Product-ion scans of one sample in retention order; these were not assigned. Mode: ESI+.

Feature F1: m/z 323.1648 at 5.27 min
323.164|100%, 176.084|43%, 321.202|38%, 308.133|27%, 307.195|26%, 170.113|26%, 133.069|22%, 171.104|22%, 267.107|20%, 157.062|19%, 230.125|18%, 259.173|18%, 157.084|18%, 264.109|17%, 169.104|17%, 185.127|17%, 95.083|16%, 153.091|16%, 192.150|16%, 221.093|16%, 307.245|16%, 110.098|15%, 163.109|15%, 177.094|15%, 207.103|15%, 273.195|15%, 282.114|15%, 305.170|15%, 133.100|14%, 145.063|14%, 281.145|14%, 114.089|14%, 193.087|14%, 219.102|14%, 238.104|14%, 269.141|14%.

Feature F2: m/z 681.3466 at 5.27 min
681.344|100%, 679.385|30%, 184.071|26%, 377.180|25%, 679.447|23%, 245.124|22%, 385.259|20%, 493.235|18%, 261.232|17%, 281.062|17%, 203.101|16%, 679.316|16%, 321.164|15%, 387.185|15%, 490.249|15%, 597.348|15%, 659.370|15%, 97.062|15%, 143.112|15%, 394.168|15%, 291.150|14%, 445.291|14%, 109.102|14%, 187.102|14%, 315.252|14%, 351.172|14%, 377.311|14%, 411.272|14%, 678.355|14%, 159.082|13%, 181.117|13%, 211.091|13%, 217.137|13%, 277.215|13%, 338.171|13%, 363.187|13%.

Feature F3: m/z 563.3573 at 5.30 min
563.355|100%, 561.335|45%, 227.126|41%, 387.237|35%, 303.175|34%, 543.261|34%, 177.119|31%, 339.223|30%, 513.342|30%, 545.339|28%, 364.227|27%, 123.080|26%, 185.092|26%, 410.227|26%, 527.326|26%, 207.140|26%, 263.096|26%, 319.195|26%, 529.389|26%, 209.115|25%, 291.157|25%, 355.231|25%, 357.242|25%, 459.288|25%, 267.142|24%, 323.216|24%, 378.240|24%, 446.262|24%, 118.091|23%, 139.072|23%, 230.145|23%, 377.180|23%, 265.145|22%, 279.122|22%, 369.226|22%, 482.340|22%.

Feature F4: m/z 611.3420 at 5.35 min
611.345|100%, 609.416|68%, 540.366|52%, 595.313|52%, 433.276|51%, 293.176|48%, 423.234|47%, 125.096|45%, 367.161|41%, 399.246|41%, 228.159|40%, 273.159|40%, 431.268|39%, 212.106|38%, 427.257|38%, 508.298|38%, 609.326|38%, 169.110|36%, 227.053|36%, 314.148|36%, 381.230|36%, 203.088|35%, 228.135|35%, 267.119|35%, 352.183|35%, 391.233|35%, 162.068|34%, 203.784|34%, 269.178|34%, 409.228|34%, 440.193|34%, 453.296|34%, 94.043|33%, 188.068|33%, 454.250|33%, 482.293|33%.

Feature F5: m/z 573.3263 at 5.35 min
385.222|100%, 555.322|79%, 227.128|78%, 337.109|47%, 386.220|44%, 415.236|32%, 444.175|32%, 143.105|31%, 172.104|30%, 367.212|28%, 339.195|25%, 137.060|24%, 165.088|24%, 382.140|24%, 273.169|23%, 416.248|23%, 503.349|23%, 513.312|23%, 163.145|23%, 469.732|23%, 157.087|22%, 243.124|22%, 245.139|22%, 385.183|22%, 431.284|22%, 139.117|21%, 384.173|21%, 410.700|21%, 516.005|21%, 171.094|21%, 190.108|21%, 301.047|21%, 411.253|21%, 439.253|21%, 570.300|21%, 125.093|20%.

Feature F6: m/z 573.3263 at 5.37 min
227.130|100%, 385.223|52%, 555.322|44%, 337.105|36%, 175.095|32%, 171.105|30%, 189.114|28%, 397.224|27%, 415.233|27%, 399.242|25%, 213.105|24%, 244.128|22%, 261.106|22%, 227.167|21%, 493.253|20%, 413.217|19%, 211.141|19%, 337.166|19%, 537.303|19%, 111.078|18%, 296.123|18%, 334.196|18%, 368.206|18%, 182.078|18%, 227.098|18%, 258.139|17%, 261.144|17%, 413.262|17%, 417.198|17%, 539.282|17%, 239.138|17%, 260.133|17%, 307.187|17%, 573.334|17%, 143.102|16%, 215.135|16%.

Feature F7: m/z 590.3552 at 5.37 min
227.129|100%, 385.218|33%, 245.145|32%, 415.229|31%, 167.103|28%, 572.360|28%, 383.210|28%, 537.308|26%, 337.107|24%, 125.084|23%, 211.172|23%, 164.146|22%, 122.100|22%, 125.055|22%, 275.167|22%, 496.256|22%, 185.132|21%, 189.112|21%, 107.089|20%, 227.037|20%, 275.105|20%, 266.128|20%, 301.090|20%, 441.308|20%, 551.313|20%, 249.188|19%, 273.182|19%, 298.158|19%, 471.373|19%, 93.072|18%, 280.138|18%, 292.191|18%, 429.185|18%, 473.325|18%, 135.088|18%, 197.012|18%.

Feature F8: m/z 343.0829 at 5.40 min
105.034|100%, 149.058|71%, 283.027|41%, 285.026|34%, 343.082|31%, 150.065|19%, 149.038|19%, 229.997|12%, 284.030|12%, 173.114|11%, 232.991|11%, 238.997|11%, 105.114|10%, 257.014|10%, 207.175|10%, 228.135|10%, 139.110|9%, 198.985|9%, 200.172|9%, 243.015|9%, 99.082|8%, 155.106|8%, 265.011|8%, 286.028|8%, 289.017|8%, 264.975|8%, 152.983|8%, 198.003|8%, 208.953|8%, 229.095|8%, 236.996|8%, 284.985|8%, 285.164|8%, 282.031|8%, 287.033|7%, 325.203|7%.

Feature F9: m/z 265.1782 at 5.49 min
265.175|100%, 247.168|94%, 249.140|54%, 152.061|50%, 125.042|47%, 101.058|43%, 171.099|43%, 248.174|39%, 95.083|38%, 231.159|32%, 250.082|32%, 247.203|31%, 219.177|26%, 139.075|19%.

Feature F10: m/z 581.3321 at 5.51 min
581.329|100%, 337.108|29%, 579.342|24%, 227.128|19%, 579.307|19%, 410.696|14%, 579.384|14%, 209.158|13%, 233.213|13%, 451.326|12%, 123.039|11%, 123.081|11%, 381.689|11%, 470.272|11%, 211.135|11%, 334.178|11%, 359.177|11%, 388.214|11%, 564.305|11%, 221.115|11%, 248.171|11%, 247.137|10%, 338.110|10%, 189.115|10%, 267.123|10%, 453.135|10%, 439.241|9%, 454.263|9%, 561.368|9%, 197.191|9%, 208.139|9%, 267.147|9%, 275.164|9%, 277.216|9%, 284.018|9%, 294.214|9%.

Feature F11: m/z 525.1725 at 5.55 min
525.172|100%, 360.276|7%, 361.276|6%, 403.131|4%, 125.091|4%, 137.071|3%, 113.966|3%, 507.293|3%, 309.166|3%, 183.108|3%, 275.201|3%, 491.311|3%, 493.339|3%, 507.322|3%, 269.188|3%, 110.061|3%, 123.084|3%, 139.117|3%, 141.090|3%, 169.101|3%, 323.141|3%, 396.240|3%, 469.326|3%, 523.250|3%, 135.116|2%, 149.131|2%, 221.156|2%, 248.064|2%, 280.192|2%, 334.243|2%, 462.290|2%, 523.297|2%, 333.097|2%, 339.198|2%, 426.294|2%, 491.406|2%.

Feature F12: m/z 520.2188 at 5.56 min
149.058|100%, 193.082|64%, 293.103|44%, 311.114|43%, 315.172|31%, 337.125|29%, 403.207|28%, 517.313|28%, 93.076|28%, 291.110|28%, 448.277|28%, 99.048|25%, 300.177|25%, 199.145|24%, 337.268|24%, 360.253|24%, 339.231|23%, 421.301|23%, 249.148|22%, 308.200|22%, 377.233|22%, 184.075|22%, 143.072|21%, 151.066|21%, 173.098|21%, 191.112|21%, 221.195|21%, 263.187|21%, 360.279|21%, 423.134|21%, 245.063|20%, 262.212|20%, 298.103|20%, 227.086|19%, 265.210|19%, 283.163|19%.

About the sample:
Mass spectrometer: maXis
Run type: blank
Method: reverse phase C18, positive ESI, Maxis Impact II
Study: Lululemon clothes study
Keywords: clothes, beauty
